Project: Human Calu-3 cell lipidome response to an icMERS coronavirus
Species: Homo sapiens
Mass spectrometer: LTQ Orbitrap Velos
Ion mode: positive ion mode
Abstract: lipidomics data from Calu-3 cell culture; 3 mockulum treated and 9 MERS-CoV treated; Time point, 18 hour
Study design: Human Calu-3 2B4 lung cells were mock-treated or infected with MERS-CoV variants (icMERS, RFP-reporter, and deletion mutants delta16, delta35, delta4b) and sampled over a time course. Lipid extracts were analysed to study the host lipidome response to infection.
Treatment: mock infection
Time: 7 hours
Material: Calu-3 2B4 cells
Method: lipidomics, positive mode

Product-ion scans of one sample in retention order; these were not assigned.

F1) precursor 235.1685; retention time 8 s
strong (>30%): 151.098 178.953 191.210 217.199
medium (5-30%): 81.058 119.033 128.860 136.978 146.921 160.945 175.173 185.965 189.933 198.871 204.028 207.160 215.994 220.264 225.776 227.868 232.887

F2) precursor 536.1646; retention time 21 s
strong (>30%): 149.045 281.051 299.061 415.036
medium (5-30%): 147.065 167.055 172.944 221.084 223.063 326.965 341.017 344.976
weak (<5%): 106.880 358.342

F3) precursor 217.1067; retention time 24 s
strong (>30%): 155.049 173.023 199.117
medium (5-30%): 77.983 109.031 110.960 118.982 129.151 130.083 130.963 159.026 171.184 174.947 189.220
weak (<5%): 67.901 158.091 162.065 175.999

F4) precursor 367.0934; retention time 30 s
strong (>30%): 308.864
medium (5-30%): 137.012 155.174 197.126 233.284 240.958 297.269 307.047 316.301 323.974 331.326 340.073 341.184 349.240 350.244 352.329
weak (<5%): 177.220 191.176 221.121 225.998 229.090 239.227 251.127 265.130 321.331 321.947 325.070 339.400

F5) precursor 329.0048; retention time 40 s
strong (>30%): 250.934 253.023
medium (5-30%): 99.107 175.048 176.954 252.086
weak (<5%): 153.003 181.063 197.186 205.090 209.054 244.012 244.966 301.323 311.332

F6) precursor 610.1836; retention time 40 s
strong (>30%): 355.070
medium (5-30%): 149.045 206.926 221.085 239.094 266.998 281.050 298.050 400.985 415.032 425.657 434.207 497.786 509.381 602.634

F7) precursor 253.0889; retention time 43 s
strong (>30%): 211.095 235.036
medium (5-30%): 97.136 106.999 109.113 129.023 151.066 153.150 159.089 173.198 176.990 181.142 189.100 193.048 193.958 195.047 197.076 207.148
weak (<5%): 95.103 155.002 157.035 165.126 168.966 174.966 235.911

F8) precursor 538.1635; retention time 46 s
strong (>30%): 521.189
medium (5-30%): 211.082 281.095 283.073 299.087 417.142 430.988 452.881 505.186 519.950 526.855
weak (<5%): 221.028 243.122 282.134 300.315 301.190 302.062 459.432 480.199 504.408 517.966

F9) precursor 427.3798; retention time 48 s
strong (>30%): 269.213 315.269
medium (5-30%): 111.003 129.000 185.138 287.221 409.198
weak (<5%): 141.117 146.926 169.160 203.164 239.252 265.075 328.133 329.011 382.421

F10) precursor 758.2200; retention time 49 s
strong (>30%): 281.012 429.234 503.210
medium (5-30%): 299.064 341.056 344.988 415.105 475.152 654.516 673.860 697.612 727.130 727.832
weak (<5%): 249.043 355.042 502.267 740.460 741.439

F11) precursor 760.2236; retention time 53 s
strong (>30%): 281.021 431.126 505.317 665.579
medium (5-30%): 184.135 281.974 301.009 354.953 359.092 360.176 415.973 417.135 422.320 429.217 441.459 503.305 504.187 521.115 575.343 606.611 694.767 715.868 716.727 741.917 743.471
weak (<5%): 327.090

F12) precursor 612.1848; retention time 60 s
strong (>30%): 355.123 355.999 357.059
medium (5-30%): 221.047 281.290 281.977 334.004 370.022 373.072 421.492 551.409 573.226 579.215 594.146 595.173
weak (<5%): 162.829 221.927 266.952 269.121 300.056 338.089 437.462 527.261 530.086 552.737 567.177

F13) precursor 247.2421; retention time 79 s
strong (>30%): 124.033
medium (5-30%): 115.034 123.148 163.145 175.209 191.181 201.185 202.940 205.064 219.177 221.918 230.161
weak (<5%): 83.031 108.004 148.843 164.036 164.874

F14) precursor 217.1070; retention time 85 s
strong (>30%): 155.100 173.102 199.060
medium (5-30%): 105.077 129.019 130.056 147.189 157.140 200.059
weak (<5%): 133.123 174.114

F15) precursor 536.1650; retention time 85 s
strong (>30%): 149.045 281.051 299.061 415.035
medium (5-30%): 147.065 167.055 221.084 223.063 262.326 326.961 341.019 344.973 359.032
weak (<5%): 129.093 262.878 265.103 281.916 465.095

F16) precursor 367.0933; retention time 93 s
strong (>30%): 309.028 340.056
medium (5-30%): 204.237 308.081 349.265
weak (<5%): 123.108 128.970 131.043 151.086 177.143 183.174 255.281 265.132 269.948 283.140 288.140 305.857 331.286 335.176

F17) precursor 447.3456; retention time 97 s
strong (>30%): 141.078 289.153 431.268
medium (5-30%): 83.075 99.074 149.001 306.692 307.301 387.109 388.878 429.039 430.016 432.251 438.452
weak (<5%): 160.211 287.998 335.365 340.999 343.081 347.059 359.163 384.915 386.234 389.817 393.287 403.005 405.978 428.331

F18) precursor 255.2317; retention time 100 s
strong (>30%): 195.247 237.201 238.300
medium (5-30%): 109.079 116.095 127.099 136.032 137.098 182.181 185.222 201.173 209.227 213.974 219.169 228.269
weak (<5%): 142.149 183.208 194.151 196.992 199.201 215.011

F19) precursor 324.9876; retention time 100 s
strong (>30%): 307.251
medium (5-30%): 123.081 208.081 254.264 279.312 283.025 289.219 290.286 299.037
weak (<5%): 139.121 149.102 165.030 184.926 198.220 206.900 237.022 263.276 280.349 296.272 308.319

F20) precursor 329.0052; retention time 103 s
strong (>30%): 251.102 252.983
medium (5-30%): 174.941 252.308 311.282
weak (<5%): 94.986 98.986 169.147 176.985 209.116 231.013 245.015 254.222 269.056 269.987 281.225

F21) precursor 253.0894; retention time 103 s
strong (>30%): 235.265
medium (5-30%): 59.056 110.135 110.940 123.057 139.000 148.978 152.997 175.073 189.040 191.152 194.850 207.165 211.144 217.199
weak (<5%): 73.061 95.132 137.175 209.110 211.838 225.148 236.923

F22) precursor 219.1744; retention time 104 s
strong (>30%): 219.174
medium (5-30%): 141.000
weak (<5%): 158.903 158.913

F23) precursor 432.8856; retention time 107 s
strong (>30%): 320.962 322.950
medium (5-30%): 127.020 248.179 307.253 319.036 415.231 416.313
weak (<5%): 99.060 163.097 208.928 210.974 227.209 247.203 268.120 302.257 349.193 361.787 373.256 389.030 391.734 423.853

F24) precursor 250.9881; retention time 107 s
strong (>30%): 233.264
medium (5-30%): 59.012 99.043 111.104 124.997 148.997 166.084 174.899 178.097 188.800 209.132 215.227
weak (<5%): 101.131 123.149 133.064 135.103 160.965 168.006 179.149 224.010

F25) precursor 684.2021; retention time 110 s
strong (>30%): 429.227
medium (5-30%): 281.133 341.082 355.107 358.931 533.474 593.563 597.383 600.026 623.148 624.271 640.315 677.063
weak (<5%): 299.070 421.075 499.492 536.582 540.197 578.821 649.528 651.398 666.241

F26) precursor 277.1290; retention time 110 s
strong (>30%): 151.114 217.184 231.043 234.982 236.048 241.113 259.140 260.178
medium (5-30%): 79.066 114.974 159.112 177.085 181.078 196.915 203.125 218.901 221.242 232.955 234.006 236.880 242.171 250.927
weak (<5%): 249.283

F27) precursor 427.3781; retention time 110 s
strong (>30%): 269.232 315.330
medium (5-30%): 111.019 129.030 141.149 185.077 203.006 287.327 297.308 328.945 367.996 409.211 410.053
weak (<5%): 217.261 239.124 253.159 267.328 298.964 351.114 353.184 383.063 392.100

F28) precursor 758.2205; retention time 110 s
strong (>30%): 281.008 429.157 503.163
medium (5-30%): 264.936 299.129 355.167 514.251 740.777
weak (<5%): 266.907 340.927 358.979 613.829

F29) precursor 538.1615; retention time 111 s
strong (>30%): 505.231 521.236
medium (5-30%): 281.066 520.337
weak (<5%): 281.982 283.060 301.262 453.860 477.716 503.480

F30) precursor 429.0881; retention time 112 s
strong (>30%): 318.896 340.971
medium (5-30%): 208.904 319.915 359.041 370.936 384.857
weak (<5%): 123.025 143.009 271.144 309.264 311.131 317.363 340.020 342.053 344.937 359.848 402.218

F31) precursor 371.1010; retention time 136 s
strong (>30%): 259.183 355.043
medium (5-30%): 128.935 147.072 241.197 313.261 353.154
weak (<5%): 231.085 312.269 329.056 362.278

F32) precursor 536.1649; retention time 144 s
strong (>30%): 149.044 281.051 299.061 415.036
medium (5-30%): 147.066 150.089 168.042 221.084 223.063 326.963 333.155 341.019 343.869 344.975 359.030 464.341 512.908

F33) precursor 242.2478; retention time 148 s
strong (>30%): 197.862 224.116 225.112
medium (5-30%): 98.964 142.167 153.009 162.828 183.144 194.057 197.079 199.072 200.926 202.031 206.147 207.953

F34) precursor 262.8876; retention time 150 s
strong (>30%): 142.938 164.920
medium (5-30%): 262.888
weak (<5%): 245.226

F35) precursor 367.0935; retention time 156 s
strong (>30%): 160.012 309.096
medium (5-30%): 208.115 331.193 335.170 340.183 349.216
weak (<5%): 114.006 250.058 268.978 307.089 308.297 318.768 341.118 350.330

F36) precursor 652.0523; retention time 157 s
strong (>30%): 449.107 635.563
medium (5-30%): 608.697 633.468 634.496
weak (<5%): 352.205 473.650 481.356 509.402 532.055 591.962 594.383 606.352 615.511 642.971

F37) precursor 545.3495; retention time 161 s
strong (>30%): 527.455 536.915
medium (5-30%): 116.893 192.065 192.952 221.157 299.241 394.736 411.185 428.750 439.464 453.555 463.339 468.507 487.094 488.461 501.471 502.790 508.904 509.831 510.585 519.279 520.920 522.921 528.278 536.079
weak (<5%): 372.190 504.281

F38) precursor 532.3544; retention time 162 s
strong (>30%): 375.172 431.234 487.297
medium (5-30%): 376.175 432.238 488.301 532.355
weak (<5%): 319.109

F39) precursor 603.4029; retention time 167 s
strong (>30%): 545.487 585.551
medium (5-30%): 265.224 287.318 319.244 540.432 547.359 558.483 586.521 594.677
weak (<5%): 177.026 205.154 245.253 249.165 269.232 321.344 361.372 465.531 482.343 503.414 515.488 522.470 523.123 539.538 543.449 568.493 571.848 595.513

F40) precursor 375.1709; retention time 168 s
strong (>30%): 263.047 319.109 375.172

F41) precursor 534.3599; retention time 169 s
strong (>30%): 376.175 377.178 432.238 433.241 489.304
medium (5-30%): 375.172 488.301 534.362
weak (<5%): 116.035 206.227 263.029 311.318 320.108 321.119 387.130

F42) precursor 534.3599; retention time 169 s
strong (>30%): 488.411 489.331
medium (5-30%): 432.289 433.270 487.656
weak (<5%): 431.302

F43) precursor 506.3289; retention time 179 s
strong (>30%): 376.175 377.178 433.240
medium (5-30%): 375.172 432.238 489.303
weak (<5%): 99.044 133.085 197.805 201.130 320.113 321.115 471.270

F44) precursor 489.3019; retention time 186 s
strong (>30%): 432.346 433.299
medium (5-30%): 376.266 377.244 480.844
weak (<5%): 431.418 444.406 471.459 472.345 481.479

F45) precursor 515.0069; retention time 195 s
strong (>30%): 104.992 186.995 268.998

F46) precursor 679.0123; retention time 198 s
strong (>30%): 253.160 352.345 364.275 447.313 515.232 521.270 531.447 533.316 539.029 577.296 579.479 592.358 604.379 620.817 621.491 634.908 647.538 651.260 660.378 661.211
medium (5-30%): 355.022 489.403 540.467 546.519 591.417 605.442 623.408 662.463

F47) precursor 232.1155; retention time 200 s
strong (>30%): 173.030
medium (5-30%): 84.998 148.995 201.194 205.169
weak (<5%): 174.174 212.154 214.166

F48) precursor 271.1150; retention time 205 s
strong (>30%): 128.953 197.078 271.115
medium (5-30%): 96.909 117.902 123.041 136.848 137.057 173.157 223.005

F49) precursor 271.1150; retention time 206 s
strong (>30%): 114.143 123.094 137.053 171.105 197.180 253.277 254.160
medium (5-30%): 97.021 140.132 159.107 160.096 165.198 179.087 208.192 213.187 235.230 239.291 250.953
weak (<5%): 227.148

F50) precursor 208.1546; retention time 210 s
strong (>30%): 146.018 180.134 190.072
medium (5-30%): 69.977 138.005 150.049 163.141 172.139

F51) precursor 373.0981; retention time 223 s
strong (>30%): 328.245 357.111
medium (5-30%): 171.165 172.214 173.158 202.051 214.124 295.287 296.255 308.190 326.375 327.238 355.427 356.417
weak (<5%): 116.939 201.020 207.086 217.058 227.159 297.364 307.310 315.129 325.120 329.279 337.193 338.187 345.387 358.082
